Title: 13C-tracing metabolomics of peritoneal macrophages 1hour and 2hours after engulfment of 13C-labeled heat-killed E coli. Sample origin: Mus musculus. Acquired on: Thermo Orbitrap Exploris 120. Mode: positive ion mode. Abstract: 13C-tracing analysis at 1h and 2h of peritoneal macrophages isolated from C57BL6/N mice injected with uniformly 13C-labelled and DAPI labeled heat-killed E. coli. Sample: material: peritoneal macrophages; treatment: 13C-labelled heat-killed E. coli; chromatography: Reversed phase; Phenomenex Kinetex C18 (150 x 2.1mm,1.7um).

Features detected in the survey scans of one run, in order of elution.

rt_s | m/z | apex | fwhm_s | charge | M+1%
30 | 101.012 | 5.4e4 | 4 | - | -
31 | 195.993 | 1.8e5 | 5 | - | -
31 | 159.962 | 5.4e4 | 25 | - | -
31 | 204.967 | 1.2e5 | 25 | - | -
31 | 110.020 | 8.1e5 | 4 | - | -
31 | 156.966 | 1.4e5 | 26 | - | -
32 | 148.977 | 2.6e5 | 11 | - | -
32 | 146.961 | 6.7e4 | 26 | - | -
32 | 83.038 | 3.9e5 | 1 | - | -
32 | 82.022 | 9.0e4 | 1 | - | -
32 | 206.619 | 7.7e4 | 2 | - | -
33 | 91.028 | 5.4e5 | 1 | - | -
33 | 143.997 | 3.1e5 | 1 | - | -
33 | 128.019 | 3.0e5 | 1 | - | -
33 | 152.111 | 6.2e4 | 2 | - | -
33 | 168.444 | 3.7e4 | 2 | - | -
33 | 167.013 | 8.6e5 | 1 | 1 | 4
33 | 95.044 | 6.2e5 | 1 | - | -
33 | 74.531 | 4.1e5 | 2 | - | -
33 | 110.542 | 4.0e5 | 2 | - | -
33 | 82.022 | 3.8e5 | 1 | - | -
33 | 74.032 | 3.6e5 | 2 | - | -
33 | 102.536 | 2.4e5 | 2 | - | -
33 | 103.561 | 2.2e5 | 2 | - | -
33 | 142.590 | 1.3e5 | 2 | - | -
33 | 310.170 | 1.2e5 | 1 | 3 | 47
33 | 103.552 | 6.1e4 | 2 | - | -
33 | 266.938 | 5.7e4 | 2 | - | -
33 | 92.541 | 4.9e4 | 2 | - | -
33 | 95.546 | 3.7e4 | 2 | - | -
33 | 83.039 | 8.1e5 | 2 | - | -
33 | 128.019 | 7.8e5 | 1 | 1 | 2
33 | 94.546 | 4.5e5 | 2 | - | -
33 | 110.009 | 4.3e5 | 2 | 1 | 16
33 | 102.553 | 4.2e5 | 2 | - | -
33 | 91.543 | 2.9e5 | 2 | - | -
33 | 74.032 | 2.7e5 | 2 | - | -
33 | 92.522 | 2.7e5 | 2 | - | -
33 | 94.547 | 2.6e5 | 2 | - | -
33 | 152.036 | 2.3e5 | 2 | - | -
33 | 111.550 | 2.1e5 | 2 | - | -
33 | 169.046 | 1.9e5 | 2 | - | -
33 | 235.000 | 1.8e5 | 2 | - | -
33 | 84.960 | 1.7e5 | 2 | - | -
33 | 74.033 | 1.6e5 | 2 | - | -
33 | 239.967 | 1.5e5 | 1 | - | -
33 | 257.977 | 1.1e5 | 1 | - | -
33 | 156.593 | 1.1e5 | 2 | - | -
33 | 99.034 | 1.0e5 | 2 | - | -
33 | 141.051 | 9.7e4 | 2 | - | -
33 | 129.020 | 9.5e4 | 2 | - | -
33 | 242.000 | 9.5e4 | 1 | - | -
33 | 91.025 | 9.4e4 | 2 | - | -
33 | 250.960 | 9.2e4 | 2 | 1 | 30
33 | 90.028 | 8.5e4 | 2 | - | -
33 | 100.042 | 7.2e4 | 2 | - | -
33 | 244.947 | 7.2e4 | 2 | - | -
33 | 243.922 | 7.0e4 | 2 | - | -
33 | 185.023 | 6.8e4 | 2 | - | -
33 | 225.911 | 6.7e4 | 2 | - | -
33 | 82.014 | 6.4e4 | 2 | - | -
33 | 255.944 | 5.9e4 | 1 | - | -
33 | 265.016 | 5.9e4 | 1 | - | -
33 | 227.944 | 5.6e4 | 2 | - | -
33 | 139.018 | 5.6e4 | 2 | - | -
33 | 103.051 | 5.5e4 | 2 | - | -
33 | 162.007 | 5.1e4 | 1 | - | -
33 | 211.984 | 5.0e4 | 2 | - | -
33 | 103.055 | 4.9e4 | 2 | - | -
33 | 260.924 | 4.7e4 | 2 | - | -
33 | 232.928 | 4.6e4 | 1 | - | -
33 | 325.964 | 3.8e4 | 1 | - | -
33 | 97.534 | 3.7e4 | 2 | - | -
33 | 143.997 | 6.2e5 | 2 | - | -
33 | 182.985 | 6.1e5 | 3 | - | -
33 | 123.040 | 5.2e5 | 2 | 1 | 15
33 | 95.061 | 4.4e5 | 2 | - | -
33 | 88.023 | 4.2e5 | 2 | - | -
33 | 325.092 | 4.0e5 | 2 | 1 | 13
33 | 158.003 | 2.8e5 | 3 | - | -
33 | 119.086 | 2.4e5 | 16 | - | -
33 | 126.103 | 2.3e5 | 2 | - | -
33 | 100.025 | 1.5e5 | 2 | - | -
33 | 113.084 | 1.5e5 | 2 | - | -
33 | 97.992 | 1.5e5 | 2 | - | -
33 | 72.028 | 1.2e5 | 2 | - | -
33 | 71.529 | 9.6e4 | 2 | - | -
33 | 146.030 | 8.3e4 | 2 | - | -
33 | 70.514 | 6.8e4 | 2 | - | -
33 | 104.542 | 6.3e4 | 2 | - | -
33 | 104.031 | 5.7e4 | 2 | - | -
33 | 393.079 | 5.6e4 | 1 | - | -
33 | 166.114 | 5.2e4 | 2 | - | -
33 | 91.524 | 4.9e4 | 2 | - | -
33 | 255.939 | 4.2e4 | 1 | - | -
33 | 103.053 | 4.1e4 | 2 | - | -
33 | 214.012 | 4.0e4 | 1 | - | -
34 | 141.959 | 6.7e5 | 3 | - | -
34 | 130.086 | 6.3e5 | 1 | 1 | 10
34 | 111.039 | 2.4e5 | 2 | - | -
